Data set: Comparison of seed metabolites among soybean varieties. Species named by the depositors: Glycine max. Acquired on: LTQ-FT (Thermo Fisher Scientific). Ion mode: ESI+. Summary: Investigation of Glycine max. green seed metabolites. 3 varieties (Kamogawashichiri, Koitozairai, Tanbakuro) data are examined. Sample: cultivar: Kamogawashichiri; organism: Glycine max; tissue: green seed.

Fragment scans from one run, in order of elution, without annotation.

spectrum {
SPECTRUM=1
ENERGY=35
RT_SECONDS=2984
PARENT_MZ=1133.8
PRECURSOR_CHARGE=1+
Peak m/z, I(rel)
665.3, 21
1043.5, 32
1044.5, 20
1101.5, 999
1102.5, 415
}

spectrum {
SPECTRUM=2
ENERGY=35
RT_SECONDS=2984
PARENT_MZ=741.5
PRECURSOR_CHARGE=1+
Peak m/z, I(rel)
597.5, 89
599.4, 999
600.5, 290
601.5, 70
723.0, 30
}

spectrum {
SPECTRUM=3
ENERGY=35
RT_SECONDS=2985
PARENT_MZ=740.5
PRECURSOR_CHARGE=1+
Peak m/z, I(rel)
595.6, 34
597.5, 178
598.9, 59
599.5, 999
600.6, 384
629.5, 20
723.3, 27
}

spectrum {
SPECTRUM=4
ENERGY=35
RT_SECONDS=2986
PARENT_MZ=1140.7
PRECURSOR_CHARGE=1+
Peak m/z, I(rel)
1010.6, 64
1011.5, 21
1053.6, 32
1054.5, 23
1081.6, 999
1082.7, 555
1083.7, 265
1084.8, 67
1111.7, 20
1112.7, 21
1121.7, 405
1122.7, 229
1123.7, 99
1124.8, 29
}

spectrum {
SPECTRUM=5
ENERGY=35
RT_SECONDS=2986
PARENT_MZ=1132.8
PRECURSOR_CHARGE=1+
Peak m/z, I(rel)
665.3, 32
1043.5, 69
1101.5, 999
1102.5, 37
}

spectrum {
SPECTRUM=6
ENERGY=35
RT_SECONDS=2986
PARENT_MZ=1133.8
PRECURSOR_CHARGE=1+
Peak m/z, I(rel)
665.3, 34
1043.5, 25
1084.8, 24
1101.4, 999
1102.5, 539
}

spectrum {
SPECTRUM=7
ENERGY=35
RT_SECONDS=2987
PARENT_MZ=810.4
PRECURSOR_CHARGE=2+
Peak m/z, I(rel)
308.3, 43
421.2, 37
456.3, 72
538.4, 32
657.4, 32
666.1, 258
667.1, 57
680.1, 994
681.1, 164
722.6, 228
723.6, 33
727.6, 89
728.3, 56
736.4, 999
737.2, 810
788.2, 285
789.0, 90
793.2, 95
794.0, 37
994.6, 37
995.6, 38
1065.6, 168
1066.7, 75
1164.7, 295
1165.7, 169
1166.6, 54
1221.7, 103
1222.6, 75
}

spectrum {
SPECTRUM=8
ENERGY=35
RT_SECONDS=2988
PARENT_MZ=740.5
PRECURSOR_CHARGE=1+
Peak m/z, I(rel)
595.5, 39
596.5, 39
597.5, 154
599.5, 999
600.5, 280
627.3, 21
723.4, 21
}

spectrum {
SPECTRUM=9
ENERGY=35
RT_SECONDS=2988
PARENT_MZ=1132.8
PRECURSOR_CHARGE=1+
Peak m/z, I(rel)
665.4, 25
1043.6, 51
1101.5, 999
1102.6, 40
}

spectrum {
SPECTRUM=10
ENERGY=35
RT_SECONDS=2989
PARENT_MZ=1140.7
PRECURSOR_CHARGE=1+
Peak m/z, I(rel)
1010.6, 45
1011.7, 28
1053.7, 22
1054.8, 21
1081.7, 999
1082.7, 639
1083.7, 213
1084.6, 64
1111.9, 31
1121.7, 473
1122.7, 243
1123.6, 81
1124.7, 37
}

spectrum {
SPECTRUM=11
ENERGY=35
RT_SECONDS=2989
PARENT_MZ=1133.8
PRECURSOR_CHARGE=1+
Peak m/z, I(rel)
665.3, 26
1043.4, 21
1101.5, 999
1102.5, 499
}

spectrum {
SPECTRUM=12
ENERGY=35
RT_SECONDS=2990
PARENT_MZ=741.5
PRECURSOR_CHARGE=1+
Peak m/z, I(rel)
597.5, 151
598.7, 88
599.6, 999
600.5, 366
601.6, 62
629.4, 24
723.3, 47
}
